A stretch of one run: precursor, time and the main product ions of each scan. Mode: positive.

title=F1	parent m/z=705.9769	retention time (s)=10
m/z	intensité
582.0043	5
602.0219	29
603.0264	9
644.0103	100
645.0114	10
646.0198	9
685.9634	6
705.9776	44
//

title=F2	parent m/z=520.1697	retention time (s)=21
m/z	intensité
88.0393	73
132.0473	5
160.0430	7
178.0529	100
179.0572	8
180.0685	11
214.0712	44
215.0745	7
232.0815	10
314.0838	8
//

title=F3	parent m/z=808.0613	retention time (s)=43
m/z	intensité
155.0136	90
156.0173	7
187.0399	100
188.0416	9
644.0117	16
645.0057	4
//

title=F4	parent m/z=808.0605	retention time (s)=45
m/z	intensité
155.0138	100
156.0172	8
157.0084	4
187.0401	96
188.0441	8
189.0385	5
415.1224	5
644.0093	12
//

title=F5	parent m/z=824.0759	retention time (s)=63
m/z	intensité
203.0520	100
204.0574	9
205.0673	5
209.1150	11
622.0236	5
644.0110	65
645.0088	9
//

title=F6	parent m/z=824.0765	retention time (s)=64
m/z	intensité
203.0528	100
204.0565	4
209.1155	9
644.0123	60
645.0150	11
//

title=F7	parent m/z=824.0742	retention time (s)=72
m/z	intensité
188.0705	35
203.0525	38
204.0568	4
205.0977	16
622.0286	100
623.0287	11
644.0132	19
//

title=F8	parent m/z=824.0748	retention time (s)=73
m/z	intensité
188.0704	31
189.0735	6
203.0524	32
205.0974	14
622.0284	100
623.0283	13
644.0108	19
//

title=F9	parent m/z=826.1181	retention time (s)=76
m/z	intensité
188.0704	31
189.0732	5
203.0523	23
205.0965	17
622.0285	100
623.0309	17
644.0139	12
//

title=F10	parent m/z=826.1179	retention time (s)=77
m/z	intensité
188.0706	29
189.0715	4
203.0542	23
205.0978	16
622.0293	100
623.0306	13
644.0071	11
//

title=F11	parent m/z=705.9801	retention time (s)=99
m/z	intensité
602.0209	18
644.0084	100
645.0220	5
705.9846	34
//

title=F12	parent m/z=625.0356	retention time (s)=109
m/z	intensité
540.0057	11
622.0284	100
623.0314	18
//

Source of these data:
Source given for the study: food metagenome
Acquired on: maXis
Preparation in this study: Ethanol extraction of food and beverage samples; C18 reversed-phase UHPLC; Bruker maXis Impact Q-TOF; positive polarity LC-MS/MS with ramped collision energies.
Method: C18 RP-UHPLC, Bruker maXis Impact Q-TOF, positive mode LC-MS/MS
Extract: ethanol
Material: food and beverage
Study: Global Foodomics dataset 3500
